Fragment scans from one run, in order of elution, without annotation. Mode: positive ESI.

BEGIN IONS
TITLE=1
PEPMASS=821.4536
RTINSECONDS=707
124.088 101
125.088 69
156.142 92
176.058 46
176.991 77
193.084 47
195.003 51
198.973 602
216.983 107
226.954 55
228.940 40
254.968 47
255.115 54
256.927 78
268.936 43
271.923 42
304.972 72
313.268 40
315.204 68
395.207 54
435.102 49
461.235 49
475.334 41
523.142 51
527.189 40
607.240 48
753.362 43
753.465 999
754.460 370
755.471 159
756.388 53
END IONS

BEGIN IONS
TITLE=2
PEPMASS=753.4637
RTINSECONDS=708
176.994 53
198.974 999
216.986 156
475.238 78
497.224 54
537.481 80
709.380 155
710.382 129
711.377 221
712.382 61
753.465 581
END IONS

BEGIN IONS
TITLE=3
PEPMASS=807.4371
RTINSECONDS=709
198.975 747
199.977 70
216.985 82
238.109 46
299.258 42
387.199 44
461.230 60
483.211 71
511.236 64
721.449 62
739.453 999
740.461 547
741.463 60
END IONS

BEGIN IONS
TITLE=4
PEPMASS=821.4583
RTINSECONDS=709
101.080 68
164.937 47
179.093 60
198.972 999
214.952 82
216.983 58
217.041 50
226.953 52
256.923 63
258.937 59
268.940 78
284.970 88
287.179 54
411.440 50
475.136 68
511.239 48
561.178 62
753.295 47
753.353 51
753.464 819
754.470 457
755.342 47
755.431 86
755.493 78
819.427 54
END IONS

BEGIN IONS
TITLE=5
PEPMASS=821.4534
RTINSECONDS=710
125.074 50
144.073 62
193.080 77
198.973 855
208.144 52
213.011 70
215.032 61
216.986 133
226.951 56
228.909 51
256.924 79
270.143 50
277.062 74
286.958 51
321.131 60
327.053 55
365.187 98
388.251 70
415.232 87
423.178 94
437.201 71
449.128 78
459.208 86
475.225 56
489.353 65
493.080 55
526.138 51
679.427 62
739.469 49
752.436 53
753.368 60
753.466 999
754.462 455
755.461 62
END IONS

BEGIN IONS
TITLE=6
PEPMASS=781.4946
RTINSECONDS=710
153.038 51
173.020 45
176.987 56
182.967 47
193.160 51
198.975 999
199.974 120
216.985 223
217.972 50
224.063 46
289.064 45
301.206 49
309.117 51
316.225 43
322.141 43
333.143 47
357.015 51
367.206 87
396.175 44
422.205 47
485.227 45
524.159 44
539.295 47
565.524 81
566.528 52
583.039 55
697.142 57
707.479 54
779.476 62
781.490 913
END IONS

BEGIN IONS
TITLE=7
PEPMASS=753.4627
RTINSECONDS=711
176.993 54
198.974 999
199.978 55
216.985 125
475.236 47
537.494 44
709.376 88
710.386 76
711.379 103
712.389 48
753.464 419
END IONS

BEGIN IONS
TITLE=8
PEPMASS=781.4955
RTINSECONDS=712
198.973 999
199.979 55
216.983 149
295.021 51
297.147 40
309.124 64
374.305 41
476.212 41
517.290 61
781.494 383
END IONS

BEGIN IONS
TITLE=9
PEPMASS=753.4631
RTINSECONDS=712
198.974 999
216.983 180
475.238 45
537.487 47
709.381 89
710.382 74
711.380 77
753.462 527
END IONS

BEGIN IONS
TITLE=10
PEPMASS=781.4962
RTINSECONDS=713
176.990 114
198.974 999
199.978 51
214.953 42
216.983 111
253.245 53
307.149 42
315.005 43
337.162 45
437.192 48
781.488 498
END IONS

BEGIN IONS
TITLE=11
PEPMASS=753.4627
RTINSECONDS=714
198.974 999
216.982 167
301.210 53
475.241 67
537.481 60
709.378 91
710.376 64
711.375 91
712.383 45
753.463 546
END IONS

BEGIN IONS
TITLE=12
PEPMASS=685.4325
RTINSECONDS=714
108.044 61
123.045 71
156.995 47
209.091 49
291.118 46
309.128 74
616.326 46
619.524 286
620.525 92
685.429 999
END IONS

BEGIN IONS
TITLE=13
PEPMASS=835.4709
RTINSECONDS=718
118.095 75
124.091 106
147.926 82
164.934 60
167.068 113
181.194 67
198.927 70
198.977 650
256.936 54
286.244 59
409.171 100
466.258 85
537.167 82
539.175 54
559.329 56
575.243 57
590.258 64
681.571 65
707.196 58
753.453 95
767.481 999
768.477 426
769.465 167
770.481 104
793.410 59
END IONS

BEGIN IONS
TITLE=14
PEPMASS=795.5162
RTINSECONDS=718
109.108 47
193.081 43
198.016 41
198.072 44
198.974 999
199.974 62
205.042 53
216.988 43
217.994 44
221.113 46
263.090 46
265.098 53
284.971 73
286.955 50
293.104 46
299.242 62
302.980 52
346.153 57
367.023 44
381.147 46
381.193 62
487.240 43
489.268 59
497.222 55
511.242 46
523.467 70
524.469 59
532.291 48
580.534 66
672.022 42
726.043 52
739.457 125
740.412 46
740.459 46
793.514 54
795.523 372
END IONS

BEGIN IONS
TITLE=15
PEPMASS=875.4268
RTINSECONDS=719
124.092 63
188.028 68
198.971 208
199.980 87
216.987 63
256.919 75
267.963 58
273.172 48
280.996 55
281.141 102
311.081 61
423.190 74
465.302 48
539.173 51
551.174 65
673.366 56
725.456 65
739.374 68
739.451 999
740.465 176
741.453 108
767.491 63
780.019 55
808.344 95
END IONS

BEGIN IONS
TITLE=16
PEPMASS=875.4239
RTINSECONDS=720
146.999 64
156.983 61
161.025 57
175.010 74
195.009 62
198.975 752
201.087 69
217.103 55
224.110 51
226.941 62
238.981 63
258.927 51
300.961 51
311.141 64
553.522 65
713.471 64
739.314 61
739.452 999
740.452 213
807.052 66
END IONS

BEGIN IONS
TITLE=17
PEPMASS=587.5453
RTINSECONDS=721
102.094 117
119.011 64
132.986 59
147.100 53
202.012 55
213.005 58
223.085 57
243.080 77
261.916 58
267.275 58
284.296 465
285.301 164
291.092 51
297.173 79
314.336 63
553.390 65
585.517 52
587.545 999
END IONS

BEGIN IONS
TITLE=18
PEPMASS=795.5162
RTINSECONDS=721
132.101 75
163.150 57
195.001 52
198.974 999
199.981 89
203.060 61
216.981 179
227.079 53
227.920 56
233.113 51
237.117 87
285.246 117
302.148 50
311.011 63
313.275 68
315.226 68
321.164 53
326.979 56
355.328 60
409.205 61
410.164 62
475.255 49
489.256 161
497.223 60
523.479 58
524.186 51
539.260 60
543.194 59
559.539 61
579.521 116
721.488 52
725.332 50
725.429 71
739.460 163
740.450 72
795.512 842
END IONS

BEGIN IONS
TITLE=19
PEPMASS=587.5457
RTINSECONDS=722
115.971 49
123.049 63
183.062 88
191.038 56
209.081 70
226.115 61
263.167 59
282.295 49
284.258 73
284.295 789
285.292 126
300.293 92
431.397 68
460.392 49
517.113 49
531.341 71
585.466 51
587.546 999
END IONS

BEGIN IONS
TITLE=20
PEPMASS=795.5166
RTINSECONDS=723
132.104 51
151.147 62
176.993 43
179.066 43
197.029 44
198.974 999
216.972 65
217.991 57
220.136 50
228.941 43
248.954 51
269.066 48
281.151 66
284.960 62
299.267 46
302.977 51
313.259 48
367.068 51
436.909 69
439.237 65
447.184 73
475.257 44
483.188 77
503.261 44
511.241 133
523.467 51
525.496 61
579.525 80
580.537 69
726.425 54
739.408 132
739.456 254
740.437 71
740.549 45
793.429 44
795.514 533
END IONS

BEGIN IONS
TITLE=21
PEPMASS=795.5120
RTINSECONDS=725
176.992 88
198.975 999
199.975 60
200.985 59
216.983 63
236.995 46
277.137 67
409.194 41
503.266 42
511.232 69
523.477 65
739.446 243
740.450 57
795.513 265
END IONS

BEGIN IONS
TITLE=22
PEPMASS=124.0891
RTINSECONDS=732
106.067 93
107.065 156
108.051 57
122.104 53
124.090 999
END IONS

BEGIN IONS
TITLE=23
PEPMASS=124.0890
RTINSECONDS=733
106.068 58
107.067 160
109.065 64
121.093 71
122.097 106
124.090 999
END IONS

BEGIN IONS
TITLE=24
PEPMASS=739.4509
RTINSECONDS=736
198.973 999
216.983 129
301.214 43
483.207 51
551.504 162
552.505 59
565.510 58
739.451 501
END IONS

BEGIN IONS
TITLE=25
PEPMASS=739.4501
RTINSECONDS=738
109.107 72
198.975 999
216.983 215
239.236 50
273.181 60
461.226 87
551.501 437
552.504 139
553.504 43
565.516 113
566.517 58
739.452 498
END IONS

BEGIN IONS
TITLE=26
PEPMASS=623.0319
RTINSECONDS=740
287.949 57
289.948 59
331.953 150
333.950 59
351.959 95
353.956 54
373.963 66
391.974 48
393.965 258
395.965 67
413.977 132
415.970 115
455.981 164
457.984 53
475.989 187
477.986 394
478.986 74
540.006 999
541.009 122
558.018 352
623.033 936
END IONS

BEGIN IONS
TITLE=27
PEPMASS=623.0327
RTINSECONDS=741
269.934 56
287.950 50
289.941 85
290.928 55
291.937 49
329.954 45
331.954 112
333.948 52
351.958 119
353.952 62
373.965 47
393.969 238
395.965 43
413.975 140
415.973 186
455.986 207
457.981 95
475.993 279
477.987 415
478.991 48
540.006 999
541.009 105
558.018 338
559.019 65
623.033 900
END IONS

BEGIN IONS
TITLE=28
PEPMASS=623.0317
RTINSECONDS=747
287.945 55
289.941 66
290.925 41
291.936 43
331.953 144
333.949 48
351.959 86
352.942 42
353.953 57
391.972 54
393.970 239
413.975 159
415.971 162
455.986 231
457.981 64
475.991 294
477.987 435
478.992 50
540.005 999
541.012 123
558.014 333
559.017 61
623.032 942
END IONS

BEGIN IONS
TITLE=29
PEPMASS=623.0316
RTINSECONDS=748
245.936 51
269.935 61
287.947 57
289.942 91
291.937 48
329.956 52
331.953 148
333.946 58
349.963 52
351.959 107
353.952 53
373.963 45
391.973 50
393.969 254
395.965 49
413.977 154
415.973 161
455.986 233
457.982 67
475.991 248
477.989 405
478.988 44
540.005 999
541.008 134
558.016 398
559.021 45
623.033 955
END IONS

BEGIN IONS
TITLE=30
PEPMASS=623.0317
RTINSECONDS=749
269.935 53
287.947 50
289.942 59
290.928 53
329.956 44
331.952 148
333.948 45
351.960 96
353.955 57
371.967 44
373.963 56
393.969 249
395.962 61
411.980 42
413.975 187
415.971 159
455.984 213
457.980 52
475.992 268
477.987 427
478.989 54
540.006 977
541.009 152
558.015 365
559.023 39
623.032 999
END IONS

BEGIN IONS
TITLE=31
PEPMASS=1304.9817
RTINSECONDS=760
582.015 96
602.020 47
663.947 47
681.955 170
683.954 365
684.958 45
685.955 110
701.870 55
701.962 999
702.964 150
703.960 406
704.963 54
711.958 84
713.965 45
END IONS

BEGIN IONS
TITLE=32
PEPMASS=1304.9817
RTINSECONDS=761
582.021 111
602.023 82
637.942 41
681.957 126
683.953 288
684.943 45
685.953 149
701.963 999
702.962 121
703.961 422
704.961 46
711.959 162
713.956 42
END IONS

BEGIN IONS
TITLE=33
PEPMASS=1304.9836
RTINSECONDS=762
582.017 152
602.024 63
663.943 42
681.961 123
683.954 357
684.956 47
685.945 133
701.963 999
702.964 131
703.960 509
704.964 55
711.959 133
713.959 98
END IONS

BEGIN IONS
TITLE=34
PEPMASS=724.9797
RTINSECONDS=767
100.113 64
132.992 47
159.004 49
216.091 51
286.906 47
298.900 59
331.932 51
345.896 46
453.898 88
504.757 47
510.667 50
512.892 58
556.553 56
575.152 67
582.027 256
602.010 76
603.063 50
604.673 58
610.076 80
617.948 56
622.034 115
637.947 65
639.961 86
661.941 48
663.938 67
681.962 191
682.959 52
683.950 288
701.619 57
701.962 999
702.950 70
703.956 530
704.962 106
711.903 79
711.957 165
713.973 88
END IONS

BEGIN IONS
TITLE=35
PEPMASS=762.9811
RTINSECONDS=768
237.906 78
351.954 102
393.963 144
455.981 75
457.992 95
520.011 87
539.906 74
540.006 498
541.007 95
589.950 95
590.940 81
597.933 79
598.005 204
601.932 84
602.029 688
603.021 158
622.032 252
631.926 91
648.961 123
649.976 98
655.994 77
675.961 146
677.866 75
677.961 471
678.976 153
693.949 86
695.002 87
695.974 999
696.974 115
701.946 77
711.957 104
719.952 242
721.951 605
722.868 95
739.970 448
740.950 126
END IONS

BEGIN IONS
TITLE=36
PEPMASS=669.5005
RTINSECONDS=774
496.909 62
540.006 54
602.022 121
622.028 999
623.026 160
END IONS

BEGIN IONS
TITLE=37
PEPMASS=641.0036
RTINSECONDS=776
329.957 119
399.973 139
455.976 150
456.012 133
466.800 139
479.037 135
498.435 203
528.644 127
540.006 137
555.860 107
570.822 115
602.021 999
622.039 308
END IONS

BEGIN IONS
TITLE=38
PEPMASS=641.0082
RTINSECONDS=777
120.980 239
156.892 198
167.952 364
242.936 239
282.880 338
294.042 239
304.753 209
307.950 198
336.835 217
394.297 253
519.993 198
539.666 198
540.006 213
579.689 198
582.015 228
602.021 999
602.894 261
603.013 738
622.028 224
641.000 257
END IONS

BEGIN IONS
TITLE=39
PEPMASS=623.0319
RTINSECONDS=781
269.936 52
287.945 49
289.943 80
290.928 46
291.938 55
329.956 49
331.953 118
333.948 44
351.958 102
373.965 46
393.969 256
413.975 149
415.973 134
455.984 189
457.981 79
475.992 240
477.988 380
478.985 54
540.006 999
541.007 134
558.016 345
623.032 895
END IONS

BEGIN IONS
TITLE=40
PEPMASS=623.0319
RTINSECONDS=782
269.937 51
287.946 41
289.943 71
290.926 40
291.936 44
329.957 43
331.952 97
351.958 84
353.955 49
373.965 42
393.969 220
395.966 46
413.976 134
415.972 156
455.987 196
457.980 57
475.993 216
477.988 386
478.985 49
540.005 999
541.009 127
558.015 330
623.031 857
END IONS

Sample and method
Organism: Bacillus subtilis
Mass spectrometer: maXis
This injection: strain: EA-CB0015; genotype: morphotype S
Title: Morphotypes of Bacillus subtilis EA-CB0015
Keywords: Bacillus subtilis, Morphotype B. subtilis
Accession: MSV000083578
